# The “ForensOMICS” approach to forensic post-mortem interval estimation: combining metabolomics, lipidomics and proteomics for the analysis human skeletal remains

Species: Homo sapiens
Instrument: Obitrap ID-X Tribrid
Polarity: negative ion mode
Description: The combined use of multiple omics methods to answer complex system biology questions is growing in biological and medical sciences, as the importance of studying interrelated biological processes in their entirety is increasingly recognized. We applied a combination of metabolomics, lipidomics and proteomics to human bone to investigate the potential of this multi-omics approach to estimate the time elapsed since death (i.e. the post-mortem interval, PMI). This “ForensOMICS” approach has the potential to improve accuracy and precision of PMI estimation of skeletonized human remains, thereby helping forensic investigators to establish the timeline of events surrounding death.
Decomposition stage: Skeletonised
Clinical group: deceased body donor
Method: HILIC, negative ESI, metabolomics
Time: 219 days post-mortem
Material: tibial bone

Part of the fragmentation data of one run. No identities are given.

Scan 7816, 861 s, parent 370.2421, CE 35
	68.995 | 44
	83.001 | 27
	85.059 | 25
	112.985 | 100
	139.941 | 30
	222.779 | 27
	263.868 | 28
	271.709 | 29
	315.026 | 28

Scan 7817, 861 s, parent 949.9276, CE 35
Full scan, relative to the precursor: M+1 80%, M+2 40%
	97.066 | 5
	142.038 | 7
	257.791 | 10
	269.246 | 19
	283.262 | 20
	297.278 | 16
	362.944 | 12
	391.346 | 11
	552.878 | 12
	949.927 | 100

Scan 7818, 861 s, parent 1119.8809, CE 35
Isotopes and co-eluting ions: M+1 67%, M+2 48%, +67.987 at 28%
	136.054 | 4
	145.820 | 4
	169.128 | 4
	239.905 | 4
	349.288 | 4
	653.158 | 5
	676.444 | 5
	680.635 | 6
	781.021 | 5
	941.780 | 100
	983.825 | 5
	1007.471 | 5
	1055.869 | 9

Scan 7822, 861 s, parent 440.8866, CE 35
	84.020 | 8
	87.054 | 9
	89.955 | 11
	97.895 | 10
	112.895 | 9
	146.960 | 25
	174.955 | 100
	249.891 | 8
	304.913 | 63
	327.778 | 14

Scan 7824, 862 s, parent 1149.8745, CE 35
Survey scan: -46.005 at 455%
	113.901 | 8
	133.038 | 11
	144.948 | 11
	284.913 | 12
	316.319 | 13
	478.340 | 14
	583.010 | 16
	998.793 | 19
	1013.822 | 19
	1014.822 | 100
	1043.126 | 14

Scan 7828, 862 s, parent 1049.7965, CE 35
	228.205 | 76
	329.332 | 81
	442.191 | 93
	511.011 | 86
	527.244 | 77
	581.172 | 85
	581.239 | 83
	620.622 | 100

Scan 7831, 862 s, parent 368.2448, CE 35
	71.073 | 27
	104.908 | 40
	139.907 | 35
	183.049 | 34
	224.076 | 36
	296.096 | 90
	311.853 | 39
	324.091 | 100
	327.876 | 34

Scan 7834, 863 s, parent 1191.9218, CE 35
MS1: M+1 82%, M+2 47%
	117.960 | 11
	134.176 | 12
	169.164 | 11
	176.180 | 12
	262.093 | 12
	288.253 | 11
	414.466 | 12
	470.485 | 14
	588.211 | 13
	741.120 | 13
	997.790 | 15
	1013.820 | 93
	1023.966 | 15
	1055.866 | 100

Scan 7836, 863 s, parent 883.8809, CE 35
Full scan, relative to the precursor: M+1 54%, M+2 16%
	97.993 | 9
	102.888 | 13
	136.030 | 11
	283.262 | 54
	285.876 | 12
	304.810 | 14
	396.078 | 17
	552.658 | 17
	682.131 | 15
	714.940 | 16
	736.033 | 17
	837.425 | 17
	883.881 | 100

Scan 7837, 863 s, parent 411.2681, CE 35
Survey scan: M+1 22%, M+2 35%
	64.839 | 22
	71.642 | 23
	78.918 | 53
	93.272 | 21
	93.892 | 21
	104.792 | 30
	127.469 | 23
	128.221 | 23
	128.574 | 27
	134.523 | 21
	173.402 | 100
	173.411 | 79
	230.593 | 23
	273.116 | 23

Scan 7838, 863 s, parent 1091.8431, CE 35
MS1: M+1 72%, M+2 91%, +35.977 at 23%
	107.013 | 58
	124.861 | 56
	156.939 | 59
	180.150 | 62
	225.181 | 65
	349.348 | 75
	358.141 | 70
	496.114 | 78
	544.850 | 100
	628.235 | 88

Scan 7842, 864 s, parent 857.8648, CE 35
	127.039 | 23
	127.866 | 23
	178.864 | 30
	210.896 | 30
	262.232 | 35
	273.146 | 38
	410.821 | 34
	767.694 | 35
	857.866 | 100

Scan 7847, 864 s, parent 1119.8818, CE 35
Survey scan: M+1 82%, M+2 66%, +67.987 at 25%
	167.001 | 4
	236.103 | 5
	267.330 | 4
	550.434 | 4
	580.594 | 5
	596.624 | 4
	777.889 | 5
	941.780 | 100
	981.805 | 5
	1055.866 | 12
	1070.472 | 5

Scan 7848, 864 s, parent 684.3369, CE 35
	103.950 | 26
	106.132 | 29
	112.985 | 100
	210.268 | 31
	353.106 | 34
	367.252 | 30
	450.055 | 39
	506.320 | 99
	590.999 | 30
	638.419 | 45

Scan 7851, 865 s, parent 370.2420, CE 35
	68.995 | 72
	103.905 | 31
	112.985 | 100
	220.171 | 37
	234.162 | 32
	322.984 | 32
	348.689 | 33
	356.895 | 34

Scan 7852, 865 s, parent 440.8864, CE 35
	73.894 | 16
	143.075 | 13
	146.960 | 44
	174.955 | 100
	281.921 | 14
	304.912 | 97
	312.235 | 14
	366.165 | 13
	368.658 | 13

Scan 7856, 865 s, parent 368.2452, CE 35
	214.783 | 35
	224.076 | 74
	243.021 | 35
	244.849 | 41
	276.067 | 31
	286.930 | 35
	290.811 | 32
	296.097 | 55
	324.091 | 100

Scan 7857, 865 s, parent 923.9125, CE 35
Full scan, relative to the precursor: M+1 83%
	103.973 | 11
	107.091 | 11
	187.234 | 19
	209.797 | 18
	283.263 | 39
	297.279 | 31
	456.531 | 19
	515.298 | 20
	611.053 | 18
	743.608 | 19
	745.607 | 39
	805.476 | 21
	823.660 | 18
	923.909 | 100

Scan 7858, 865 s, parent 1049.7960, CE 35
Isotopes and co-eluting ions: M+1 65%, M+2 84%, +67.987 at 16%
	150.869 | 71
	164.132 | 75
	177.876 | 63
	272.330 | 79
	308.369 | 78
	319.271 | 82
	345.757 | 85
	493.026 | 95
	749.305 | 89
	815.924 | 100
	885.002 | 93

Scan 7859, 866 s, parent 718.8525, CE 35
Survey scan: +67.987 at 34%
	142.871 | 41
	164.900 | 45
	174.956 | 100
	216.999 | 44
	242.945 | 68
	281.031 | 48
	330.667 | 51
	672.361 | 52
	715.472 | 43

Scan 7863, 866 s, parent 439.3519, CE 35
	65.928 | 33
	166.923 | 100
	234.910 | 62
	324.051 | 47

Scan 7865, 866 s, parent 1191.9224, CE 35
	147.195 | 9
	256.858 | 8
	286.729 | 9
	357.726 | 11
	426.354 | 10
	431.015 | 10
	439.033 | 10
	498.019 | 10
	722.241 | 10
	997.787 | 26
	1013.820 | 100
	1055.866 | 64

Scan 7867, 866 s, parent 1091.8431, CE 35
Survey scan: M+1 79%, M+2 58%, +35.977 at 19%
	104.869 | 67
	294.091 | 91
	341.422 | 100
	359.084 | 90
	413.720 | 81
	630.218 | 90

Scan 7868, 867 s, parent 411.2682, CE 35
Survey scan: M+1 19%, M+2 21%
	64.202 | 22
	78.918 | 83
	79.462 | 20
	87.810 | 24
	100.418 | 28
	104.799 | 26
	130.448 | 28
	173.401 | 78
	173.411 | 100
	240.205 | 23
	250.071 | 23

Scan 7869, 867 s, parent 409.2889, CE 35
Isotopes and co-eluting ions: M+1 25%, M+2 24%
	71.997 | 91
	82.081 | 76
	91.029 | 79
	135.914 | 74
	212.892 | 80
	233.283 | 82
	280.257 | 69
	287.031 | 76
	326.112 | 100
	369.694 | 68
	397.186 | 93

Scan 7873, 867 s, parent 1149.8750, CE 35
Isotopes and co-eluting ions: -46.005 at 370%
	118.047 | 16
	141.158 | 15
	152.047 | 13
	166.875 | 19
	209.122 | 16
	325.938 | 22
	645.455 | 23
	757.047 | 22
	1014.822 | 100

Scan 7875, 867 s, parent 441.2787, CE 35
	98.072 | 19
	134.005 | 15
	146.960 | 25
	174.955 | 98
	304.913 | 100
	313.978 | 17

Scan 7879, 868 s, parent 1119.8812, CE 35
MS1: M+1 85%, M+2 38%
	155.098 | 4
	156.003 | 4
	263.947 | 5
	481.134 | 5
	568.268 | 5
	941.781 | 100
	965.799 | 4
	977.281 | 4
	1055.873 | 7

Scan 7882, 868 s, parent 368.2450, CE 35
	66.060 | 27
	81.991 | 25
	101.881 | 27
	179.799 | 33
	224.076 | 88
	296.097 | 41
	324.091 | 100

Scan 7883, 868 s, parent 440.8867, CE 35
	74.001 | 13
	146.960 | 33
	174.955 | 100
	277.177 | 15
	304.912 | 97

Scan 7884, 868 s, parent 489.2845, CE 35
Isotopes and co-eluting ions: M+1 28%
	68.995 | 23
	101.985 | 15
	112.985 | 100
	283.109 | 17
	292.870 | 17
	334.226 | 18
	353.276 | 18
	434.910 | 16
	459.832 | 18

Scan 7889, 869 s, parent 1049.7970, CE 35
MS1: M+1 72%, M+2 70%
	104.880 | 46
	119.072 | 57
	120.037 | 59
	155.141 | 67
	193.804 | 86
	199.110 | 90
	252.160 | 81
	532.714 | 100

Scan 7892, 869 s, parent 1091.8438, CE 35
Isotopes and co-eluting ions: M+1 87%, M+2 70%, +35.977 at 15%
	106.407 | 4
	116.335 | 4
	119.633 | 4
	119.807 | 4
	120.470 | 4
	121.042 | 4
	128.683 | 5
	131.817 | 4
	144.381 | 5
	173.402 | 100
	173.412 | 34
	250.671 | 6
	267.182 | 7
	376.724 | 7

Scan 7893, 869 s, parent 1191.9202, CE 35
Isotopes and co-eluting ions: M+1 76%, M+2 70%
	128.881 | 10
	175.078 | 11
	191.996 | 15
	227.258 | 11
	258.122 | 13
	362.785 | 15
	393.459 | 15
	845.217 | 15
	998.785 | 25
	1014.821 | 96
	1055.887 | 15
	1056.871 | 100
	1139.980 | 16

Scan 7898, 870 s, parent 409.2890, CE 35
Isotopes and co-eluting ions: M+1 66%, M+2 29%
	66.301 | 17
	67.629 | 17
	73.117 | 19
	121.031 | 19
	122.339 | 19
	173.400 | 45
	173.409 | 100
	178.916 | 18

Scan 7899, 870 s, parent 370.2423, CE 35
	112.985 | 100
	165.929 | 31
	171.922 | 34
	280.242 | 33
	289.053 | 34
	317.376 | 42
	330.939 | 39

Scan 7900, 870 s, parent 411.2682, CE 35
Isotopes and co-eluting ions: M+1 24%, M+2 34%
	75.019 | 37
	78.918 | 100
	85.014 | 49
	202.979 | 44
	212.755 | 48
	225.858 | 48
	247.306 | 40

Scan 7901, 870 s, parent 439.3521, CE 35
	137.854 | 29
	166.923 | 100
	174.955 | 59
	187.158 | 31
	195.040 | 31
	205.011 | 30
	231.941 | 32
	397.926 | 30
	423.986 | 33
	424.415 | 31

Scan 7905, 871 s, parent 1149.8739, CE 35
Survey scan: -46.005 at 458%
	115.921 | 8
	121.115 | 7
	132.848 | 8
	138.162 | 10
	152.850 | 9
	236.191 | 12
	316.341 | 12
	541.801 | 12
	552.365 | 13
	733.949 | 13
	763.859 | 14
	917.124 | 14
	1013.819 | 100

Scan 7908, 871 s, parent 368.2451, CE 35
	61.044 | 29
	69.934 | 28
	77.985 | 27
	109.872 | 32
	200.941 | 33
	224.075 | 51
	275.807 | 38
	296.097 | 87
	324.091 | 100

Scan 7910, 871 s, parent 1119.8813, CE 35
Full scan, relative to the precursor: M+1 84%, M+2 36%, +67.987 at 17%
	115.918 | 3
	121.054 | 3
	167.065 | 4
	187.982 | 6
	190.873 | 5
	282.169 | 8
	503.326 | 6
	632.014 | 8
	641.309 | 6
	849.349 | 7
	941.781 | 22
	942.783 | 100

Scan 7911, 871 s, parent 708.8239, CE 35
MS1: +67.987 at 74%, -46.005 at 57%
	119.138 | 41
	130.843 | 45
	138.101 | 39
	140.996 | 44
	164.927 | 100
	174.956 | 86
	206.100 | 47
	232.915 | 53
	429.526 | 46
	463.551 | 50
	467.091 | 46
	537.655 | 49
	621.616 | 44
	676.349 | 40

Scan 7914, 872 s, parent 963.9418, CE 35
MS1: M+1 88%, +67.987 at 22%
	245.232 | 33
	273.699 | 31
	283.262 | 100
	284.267 | 60
	287.123 | 35
	352.983 | 33
	370.695 | 32
	400.869 | 35
	402.358 | 36
	432.485 | 37
	448.075 | 34
	485.910 | 38
	527.834 | 40
	867.031 | 51

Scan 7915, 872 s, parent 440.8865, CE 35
	81.062 | 11
	104.870 | 11
	142.010 | 10
	142.881 | 12
	146.900 | 12
	146.960 | 31
	174.955 | 85
	255.774 | 12
	304.875 | 11
	304.912 | 100
	395.107 | 11

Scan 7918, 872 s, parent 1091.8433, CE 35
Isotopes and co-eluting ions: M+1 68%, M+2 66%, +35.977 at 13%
	163.010 | 66
	190.052 | 66
	232.793 | 72
	241.217 | 89
	294.681 | 89
	298.971 | 83
	631.553 | 100
	712.616 | 92
	903.712 | 88

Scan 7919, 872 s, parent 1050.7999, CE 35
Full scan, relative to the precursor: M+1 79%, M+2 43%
	110.054 | 63
	139.026 | 57
	146.816 | 66
	147.099 | 72
	150.017 | 79
	235.186 | 84
	378.824 | 87
	423.691 | 100
	587.107 | 86
	952.642 | 92

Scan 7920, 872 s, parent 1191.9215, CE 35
	122.884 | 7
	140.147 | 8
	199.180 | 9
	311.878 | 10
	514.267 | 10
	696.580 | 10
	776.238 | 10
	974.400 | 10
	997.796 | 14
	1013.820 | 98
	1055.867 | 100

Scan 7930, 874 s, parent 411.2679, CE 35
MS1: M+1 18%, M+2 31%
	78.918 | 100
	108.033 | 63
	178.919 | 68
	289.949 | 72
	331.019 | 59
	382.770 | 61

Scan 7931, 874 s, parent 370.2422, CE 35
	68.995 | 76
	112.985 | 100
	149.938 | 40
	170.156 | 47
	277.734 | 43
	348.924 | 52

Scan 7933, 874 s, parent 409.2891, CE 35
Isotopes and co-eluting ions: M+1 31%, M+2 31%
	66.061 | 97
	87.013 | 95
	122.080 | 100
	325.830 | 93
	346.917 | 98

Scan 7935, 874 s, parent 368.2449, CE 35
	64.094 | 26
	64.977 | 24
	130.989 | 32
	224.077 | 60
	225.827 | 31
	233.912 | 28
	296.097 | 72
	324.091 | 100
	351.224 | 29
	362.121 | 33

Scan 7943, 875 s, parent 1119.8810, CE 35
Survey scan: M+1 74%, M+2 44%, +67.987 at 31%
	133.846 | 4
	133.964 | 4
	142.901 | 4
	218.941 | 5
	232.058 | 5
	304.313 | 5
	478.466 | 6
	559.800 | 6
	593.331 | 6
	845.513 | 7
	909.994 | 6
	941.781 | 100
	944.069 | 6
	1055.859 | 7

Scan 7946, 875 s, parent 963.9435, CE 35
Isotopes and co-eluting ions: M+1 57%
	117.986 | 4
	130.913 | 5
	132.925 | 4
	137.945 | 5
	188.023 | 5
	190.794 | 5
	283.263 | 47
	312.961 | 6
	429.526 | 6
	476.332 | 6
	477.667 | 6
	664.885 | 7
	963.943 | 100

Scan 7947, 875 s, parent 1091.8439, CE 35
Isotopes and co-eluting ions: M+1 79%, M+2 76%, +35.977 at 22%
	113.888 | 43
	117.042 | 48
	122.027 | 44
	144.106 | 59
	144.817 | 58
	177.138 | 57
	291.793 | 86
	310.265 | 68
	497.961 | 80
	600.838 | 100
	601.015 | 77

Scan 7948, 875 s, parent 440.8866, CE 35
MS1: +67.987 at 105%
	146.960 | 34
	174.955 | 100
	200.943 | 12
	304.912 | 96
	310.694 | 13
	316.701 | 12
	348.175 | 13
	425.887 | 12

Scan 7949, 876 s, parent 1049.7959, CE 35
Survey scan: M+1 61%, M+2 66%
	108.013 | 42
	124.986 | 60
	353.351 | 79
	524.584 | 84
	560.516 | 100
	620.774 | 91
	662.298 | 85
	819.475 | 80
	861.618 | 87

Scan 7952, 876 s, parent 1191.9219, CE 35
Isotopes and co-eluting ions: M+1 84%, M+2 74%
	127.932 | 9
	190.152 | 11
	195.955 | 12
	227.074 | 10
	237.822 | 13
	324.840 | 11
	386.346 | 12
	526.350 | 14
	721.957 | 13
	805.304 | 12
	997.787 | 16
	1013.818 | 100
	1050.440 | 16
	1055.865 | 92

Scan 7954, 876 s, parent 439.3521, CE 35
	81.093 | 20
	166.923 | 100
	174.955 | 20
	200.858 | 24
	234.910 | 36
	269.191 | 20
	347.109 | 25
	432.707 | 23

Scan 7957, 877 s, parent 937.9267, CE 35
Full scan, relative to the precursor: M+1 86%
	155.884 | 6
	167.189 | 6
	178.193 | 6
	192.857 | 5
	224.119 | 7
	283.263 | 68
	291.037 | 7
	412.126 | 7
	438.206 | 6
	520.191 | 7
	889.801 | 7
	891.621 | 35
	898.572 | 7
	937.928 | 100

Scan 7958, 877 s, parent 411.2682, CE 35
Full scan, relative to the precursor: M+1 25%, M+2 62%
	78.918 | 100
	144.115 | 34
	210.834 | 38
	241.102 | 44
